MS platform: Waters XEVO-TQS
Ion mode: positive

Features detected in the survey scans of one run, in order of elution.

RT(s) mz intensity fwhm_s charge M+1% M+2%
297 769.204 4.1e6 16 - - -
299 228.007 7.7e6 20 - - -
299 228.071 7.4e6 8 - - -
299 228.263 7.2e6 16 - - -
299 228.391 6.9e6 8 - - -
299 703.584 5.7e6 8 - - -
299 227.815 5.7e6 10 - - -
299 324.759 5.3e6 18 - - -
299 178.444 4.1e6 8 - - -
301 99.804 6.9e6 35 - - -
301 324.823 5.6e6 18 - - -
301 324.695 4.8e6 35 - - -
305 462.928 8.5e7 10 - - -
305 463.888 3.4e7 6 - - -
305 464.273 3.0e7 6 - - -
305 464.080 2.9e7 6 - - -
305 464.401 2.8e7 6 - - -
305 464.337 2.4e7 6 - - -
305 464.721 1.5e7 8 - - -
307 760.433 2.2e7 22 - - -
307 783.672 1.1e7 18 - - -
307 761.265 6.9e6 18 - - -
307 703.520 6.1e6 12 - - -
307 615.877 6.1e6 18 - - -
307 703.328 5.9e6 12 - - -
309 627.529 2.4e7 27 - - -
309 782.776 2.1e7 18 - - -
309 782.327 1.8e7 27 - - -
309 627.785 1.8e7 20 - - -
309 781.239 1.3e7 27 - - -
309 779.959 1.3e7 20 - - -
309 808.959 9.1e6 16 - - -
309 628.809 8.9e6 24 - - -
309 781.751 7.1e6 14 - - -
311 627.465 2.3e7 27 - - -
311 627.593 2.3e7 27 - - -
311 627.081 2.2e7 24 - - -
311 627.145 2.0e7 29 - - -
311 780.535 1.8e7 24 - - -
311 780.279 1.7e7 20 - - -
311 626.953 1.6e7 22 - - -
311 780.151 1.6e7 22 - - -
311 627.849 1.5e7 24 - - -
311 760.689 1.4e7 24 - - -
311 780.599 1.3e7 24 - - -
311 780.727 1.3e7 24 - - -
311 781.943 1.3e7 22 - - -
311 780.087 1.3e7 27 - - -
311 760.753 1.2e7 22 - - -
311 784.056 1.1e7 16 - - -
311 781.431 1.1e7 24 - - -
311 780.983 1.1e7 24 - - -
311 781.111 9.8e6 29 - - -
311 760.881 9.4e6 31 - - -
311 779.895 8.9e6 18 - - -
311 781.495 8.6e6 20 - - -
311 628.873 8.4e6 24 - - -
311 761.009 8.0e6 27 - - -
311 629.129 7.7e6 20 - - -
311 781.559 7.6e6 20 - - -
311 781.687 6.9e6 20 - - -
313 758.513 9.5e7 22 - - -
313 758.577 9.5e7 22 - - -
313 758.384 9.5e7 22 - - -
313 758.449 9.3e7 22 - - -
313 758.641 9.1e7 18 - - -
313 758.321 9.1e7 22 - - -
313 758.257 8.9e7 22 - - -
313 758.192 8.6e7 22 - - -
313 758.705 8.3e7 18 - - -
313 758.128 7.6e7 22 - - -
313 758.064 7.4e7 22 - - -
313 758.769 7.2e7 22 - - -
313 758.833 6.9e7 20 - - -
313 758.000 6.6e7 22 - - -
313 759.153 6.5e7 22 - - -
313 758.897 6.4e7 18 - - -
313 758.961 6.1e7 20 - - -
313 759.025 5.8e7 22 - - -
313 759.089 5.8e7 22 - - -
313 759.345 5.7e7 22 - - -
313 759.217 5.7e7 22 - - -
313 759.281 5.5e7 22 - - -
313 759.537 5.4e7 20 - - -
313 759.409 5.2e7 20 - - -
313 759.473 4.8e7 18 - - -
313 757.936 4.6e7 22 - - -
313 759.601 4.4e7 24 - - -
313 759.665 3.9e7 22 - - -
313 759.729 3.9e7 22 - - -
313 759.857 3.2e7 22 - - -
313 759.793 3.2e7 22 - - -
313 760.049 2.6e7 24 - - -
313 759.985 2.6e7 22 - - -
313 627.273 2.5e7 24 - - -
313 760.177 2.3e7 24 - - -
313 760.241 2.2e7 22 - - -
313 760.305 2.1e7 27 - - -
313 782.391 2.0e7 22 - - -
313 782.199 2.0e7 22 - - -
